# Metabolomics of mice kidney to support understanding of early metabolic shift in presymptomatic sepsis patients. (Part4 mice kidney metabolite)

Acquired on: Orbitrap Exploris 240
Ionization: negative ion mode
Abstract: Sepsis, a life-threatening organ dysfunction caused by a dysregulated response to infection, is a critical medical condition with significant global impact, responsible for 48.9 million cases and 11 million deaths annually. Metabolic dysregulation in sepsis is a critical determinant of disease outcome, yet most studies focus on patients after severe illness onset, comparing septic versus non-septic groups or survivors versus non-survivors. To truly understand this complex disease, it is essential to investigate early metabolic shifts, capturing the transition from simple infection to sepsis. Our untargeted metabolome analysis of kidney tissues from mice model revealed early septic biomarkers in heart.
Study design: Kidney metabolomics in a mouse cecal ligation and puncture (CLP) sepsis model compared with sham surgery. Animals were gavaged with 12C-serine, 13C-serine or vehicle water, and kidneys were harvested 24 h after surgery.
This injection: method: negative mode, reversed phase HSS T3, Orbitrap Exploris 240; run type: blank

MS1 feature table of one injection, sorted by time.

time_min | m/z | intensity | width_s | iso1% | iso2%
5.46 | 297.827 | 4.1e4 | 78 | - | -
5.46 | 219.951 | 3.1e4 | 32 | - | -
5.46 | 310.857 | 2.5e4 | 23 | - | -
5.46 | 195.904 | 2.3e4 | 14 | - | -
5.46 | 222.985 | 2.0e4 | 25 | - | -
5.47 | 203.886 | 8.2e4 | 27 | - | -
5.47 | 233.861 | 4.7e4 | 36 | - | -
5.47 | 482.790 | 4.3e4 | 9 | - | -
5.47 | 533.774 | 4.2e4 | 46 | - | -
5.47 | 235.858 | 3.8e4 | 28 | - | -
5.47 | 98.907 | 3.7e4 | 32 | - | -
5.47 | 226.892 | 2.3e4 | 29 | - | -
5.47 | 154.974 | 2.2e4 | 19 | - | -
5.48 | 172.830 | 7.0e4 | 33 | - | -
5.48 | 289.934 | 6.0e4 | 43 | - | -
5.48 | 195.855 | 2.2e4 | 49 | - | -
5.50 | 317.091 | 4.4e4 | 3 | - | -
5.50 | 305.870 | 3.1e4 | 17 | - | -
5.50 | 294.841 | 2.4e4 | 58 | - | -
5.51 | 299.919 | 1.0e5 | 6 | - | -
5.51 | 503.152 | 8.2e4 | 3 | - | -
5.51 | 556.166 | 6.5e4 | 3 | - | -
5.51 | 626.148 | 6.2e4 | 4 | - | -
5.51 | 465.955 | 6.1e4 | 4 | - | -
5.51 | 550.129 | 5.0e4 | 3 | - | -
5.51 | 465.983 | 4.1e4 | 5 | - | -
5.51 | 543.970 | 4.0e4 | 3 | - | -
5.51 | 364.052 | 4.0e4 | 4 | - | -
5.51 | 286.032 | 3.8e4 | 4 | - | -
5.51 | 608.158 | 2.6e4 | 3 | - | -
5.51 | 322.048 | 2.5e4 | 5 | - | -
5.51 | 255.929 | 2.4e4 | 6 | - | -
5.51 | 90.028 | 2.3e4 | 6 | - | -
5.52 | 185.947 | 9.8e4 | 3 | - | -
5.52 | 175.942 | 9.6e4 | 3 | - | -
5.52 | 316.057 | 9.4e4 | 3 | - | -
5.52 | 288.091 | 9.3e4 | 4 | - | -
5.52 | 335.042 | 9.1e4 | 4 | - | -
5.52 | 301.988 | 8.8e4 | 2 | - | -
5.52 | 766.040 | 8.5e4 | 3 | - | -
5.52 | 325.014 | 7.9e4 | 3 | - | -
5.52 | 306.028 | 7.6e4 | 3 | - | -
5.52 | 113.989 | 7.1e4 | 5 | - | -
5.52 | 203.082 | 7.1e4 | 6 | - | -
5.52 | 508.009 | 6.7e4 | 3 | - | -
5.52 | 191.020 | 6.6e4 | 4 | - | -
5.52 | 432.144 | 6.5e4 | 3 | - | -
5.52 | 346.007 | 5.4e4 | 3 | - | -
5.52 | 189.940 | 5.4e4 | 3 | - | -
5.52 | 141.936 | 5.3e4 | 3 | - | -
5.52 | 448.010 | 5.1e4 | 4 | - | -
5.52 | 186.934 | 4.4e4 | 5 | - | -
5.52 | 361.055 | 4.1e4 | 3 | - | -
5.52 | 370.067 | 3.8e4 | 3 | - | -
5.52 | 201.071 | 3.7e4 | 5 | - | -
5.52 | 203.087 | 3.7e4 | 4 | - | -
5.52 | 180.033 | 3.7e4 | 4 | - | -
5.52 | 199.007 | 3.0e4 | 5 | - | -
5.52 | 343.007 | 2.8e4 | 3 | - | -
5.53 | 399.172 | 1.0e5 | 3 | - | -
5.53 | 343.995 | 9.8e4 | 7 | - | -
5.53 | 684.279 | 9.0e4 | 3 | - | -
5.53 | 322.998 | 7.5e4 | 3 | - | -
5.53 | 265.023 | 6.8e4 | 3 | - | -
5.53 | 473.988 | 6.2e4 | 3 | - | -
5.53 | 581.151 | 6.2e4 | 3 | - | -
5.53 | 271.059 | 5.6e4 | 3 | - | -
5.53 | 277.060 | 5.5e4 | 3 | - | -
5.53 | 441.167 | 5.4e4 | 3 | - | -
5.53 | 290.057 | 4.9e4 | 4 | - | -
5.53 | 241.083 | 4.8e4 | 5 | - | -
5.53 | 287.088 | 4.7e4 | 4 | - | -
5.53 | 168.989 | 4.6e4 | 5 | - | -
5.53 | 361.071 | 4.4e4 | 3 | - | -
5.53 | 265.083 | 3.8e4 | 3 | - | -
5.53 | 142.944 | 3.0e4 | 3 | - | -
5.53 | 311.981 | 3.0e4 | 3 | - | -
5.53 | 203.074 | 2.8e4 | 4 | - | -
5.53 | 264.015 | 2.0e4 | 3 | - | -
5.54 | 272.048 | 7.7e4 | 4 | - | -
5.54 | 511.149 | 5.3e4 | 3 | - | -
5.54 | 306.010 | 4.5e4 | 3 | - | -
5.54 | 454.027 | 4.2e4 | 5 | - | -
5.54 | 737.036 | 3.7e4 | 3 | - | -
5.54 | 334.097 | 3.5e4 | 4 | - | -
5.54 | 367.027 | 3.1e4 | 4 | - | -
5.54 | 609.913 | 3.0e4 | 4 | - | -
5.54 | 621.913 | 2.5e4 | 4 | - | -
5.54 | 386.004 | 2.3e4 | 5 | - | -
5.54 | 611.913 | 2.0e4 | 4 | - | -
5.55 | 355.076 | 7.1e4 | 4 | - | -
5.55 | 349.868 | 6.8e4 | 14 | - | -
5.55 | 92.920 | 5.9e4 | 4 | - | -
5.55 | 339.838 | 5.0e4 | 8 | - | -
5.55 | 531.970 | 3.7e4 | 5 | - | -
5.55 | 136.872 | 3.7e4 | 10 | - | -
5.55 | 228.960 | 2.9e4 | 15 | - | -
5.55 | 453.954 | 2.8e4 | 5 | - | -
5.56 | 133.907 | 9.5e4 | 3 | - | -
5.56 | 136.863 | 8.9e4 | 55 | - | -
5.56 | 189.858 | 8.6e4 | 6 | - | -
5.56 | 149.887 | 6.0e4 | 5 | - | -
5.56 | 240.855 | 4.5e4 | 5 | - | -
5.56 | 174.829 | 4.4e4 | 14 | - | -
5.56 | 210.950 | 3.8e4 | 11 | - | -
5.56 | 158.847 | 3.2e4 | 8 | - | -
5.56 | 250.884 | 3.2e4 | 5 | - | -
5.56 | 134.875 | 3.0e4 | 15 | - | -
5.56 | 155.897 | 2.4e4 | 10 | - | -
5.57 | 246.965 | 4.1e4 | 39 | - | -
5.57 | 169.907 | 4.0e4 | 37 | - | -
5.59 | 259.816 | 4.4e4 | 55 | - | -
5.59 | 227.905 | 2.3e4 | 9 | - | -
5.60 | 181.838 | 2.1e4 | 17 | - | -
5.61 | 232.859 | 3.5e4 | 43 | - | -
5.61 | 512.794 | 3.3e4 | 19 | - | -
5.61 | 143.910 | 2.1e4 | 41 | - | -
5.62 | 199.899 | 1.0e5 | 41 | - | -
5.62 | 153.913 | 7.8e4 | 38 | - | -
5.62 | 143.884 | 6.1e4 | 52 | - | -
5.62 | 265.890 | 5.3e4 | 33 | - | -
5.62 | 157.863 | 5.3e4 | 75 | - | -
5.62 | 255.861 | 3.2e4 | 39 | - | -
5.62 | 117.929 | 2.7e4 | 32 | - | -
5.62 | 455.758 | 2.7e4 | 39 | - | -
5.62 | 332.796 | 2.3e4 | 48 | - | -
5.62 | 151.897 | 2.1e4 | 29 | - | -
5.63 | 189.870 | 1.0e5 | 48 | - | -
5.63 | 285.853 | 8.1e4 | 62 | - | -
5.63 | 210.879 | 6.0e4 | 57 | - | -
5.63 | 102.934 | 5.8e4 | 12 | - | -
5.63 | 216.870 | 4.3e4 | 95 | - | -
5.66 | 185.884 | 4.7e4 | 78 | - | -
5.67 | 203.844 | 5.5e4 | 88 | - | -
5.67 | 177.845 | 4.3e4 | 20 | - | -
5.67 | 234.856 | 2.5e4 | 36 | - | -
5.68 | 231.871 | 1.0e5 | 84 | - | -
5.68 | 317.973 | 3.7e4 | 3 | - | -
5.68 | 173.876 | 3.4e4 | 103 | - | -
5.68 | 201.802 | 2.8e4 | 32 | - | -
5.69 | 267.848 | 5.7e4 | 71 | - | -
5.69 | 277.877 | 2.6e4 | 48 | - | -
5.74 | 102.934 | 7.4e4 | 24 | - | -
5.74 | 228.897 | 2.7e4 | 29 | - | -
5.74 | 223.849 | 2.2e4 | 22 | - | -
5.78 | 179.936 | 5.9e4 | 39 | - | -
5.78 | 285.909 | 3.3e4 | 52 | - | -
5.78 | 673.705 | 2.2e4 | 36 | - | -
5.79 | 247.885 | 2.4e4 | 60 | - | -
5.80 | 179.842 | 3.8e4 | 19 | - | -
5.80 | 466.792 | 3.2e4 | 40 | - | -
5.80 | 241.914 | 2.6e4 | 15 | - | -
5.81 | 226.900 | 6.0e4 | 103 | - | -
5.81 | 220.909 | 3.1e4 | 32 | - | -
5.81 | 660.709 | 2.5e4 | 19 | - | -
5.81 | 322.767 | 2.1e4 | 36 | - | -
5.83 | 257.857 | 3.3e4 | 38 | - | -
5.84 | 275.824 | 4.4e4 | 39 | - | -
5.84 | 217.851 | 3.0e4 | 73 | - | -
5.86 | 145.881 | 4.2e4 | 52 | - | -
5.88 | 145.923 | 2.8e4 | 36 | - | -
5.89 | 162.934 | 2.1e4 | 49 | - | -
5.89 | 522.775 | 2.1e4 | 6 | - | -
5.90 | 135.895 | 2.2e4 | 29 | - | -
5.91 | 554.720 | 4.4e4 | 52 | - | -
5.91 | 294.869 | 2.1e4 | 23 | - | -
5.92 | 98.907 | 3.6e4 | 25 | - | -
5.92 | 654.720 | 3.1e4 | 31 | - | -
5.92 | 227.902 | 2.4e4 | 18 | - | -
5.95 | 159.855 | 2.9e4 | 78 | - | -
5.96 | 465.787 | 9.0e4 | 52 | - | -
5.96 | 500.784 | 3.8e4 | 18 | - | -
5.96 | 509.797 | 2.4e4 | 41 | - | -
5.96 | 463.792 | 2.2e4 | 50 | - | -
5.96 | 231.879 | 2.1e4 | 27 | - | -
5.97 | 215.905 | 3.1e4 | 54 | - | -
5.97 | 155.909 | 2.6e4 | 38 | - | -
5.97 | 321.872 | 2.5e4 | 130 | - | -
5.97 | 136.906 | 2.3e4 | 42 | - | -
5.97 | 171.947 | 2.2e4 | 19 | - | -
5.98 | 305.860 | 2.5e4 | 20 | - | -
5.99 | 136.872 | 3.6e4 | 29 | - | -
5.99 | 320.864 | 2.1e4 | 16 | - | -
6.01 | 181.907 | 2.4e4 | 50 | - | -
6.01 | 224.921 | 2.0e4 | 38 | - | -
6.03 | 280.825 | 3.4e4 | 77 | - | -
6.04 | 208.837 | 2.5e4 | 48 | - | -
6.06 | 611.717 | 4.6e4 | 21 | - | -
6.08 | 453.786 | 6.7e4 | 70 | - | -
6.08 | 344.866 | 2.2e4 | 39 | - | -
6.09 | 525.808 | 2.4e4 | 20 | - | -
6.10 | 210.885 | 3.9e4 | 15 | - | -
6.10 | 221.851 | 2.1e4 | 17 | - | -
6.10 | 599.717 | 2.1e4 | 47 | - | -
6.11 | 265.851 | 8.9e4 | 75 | - | -
6.11 | 455.787 | 3.2e4 | 42 | - | -
6.11 | 227.879 | 2.8e4 | 71 | - | -
6.11 | 340.836 | 2.5e4 | 66 | - | -
6.12 | 102.934 | 5.9e4 | 7 | - | -
6.12 | 646.686 | 2.3e4 | 49 | - | -
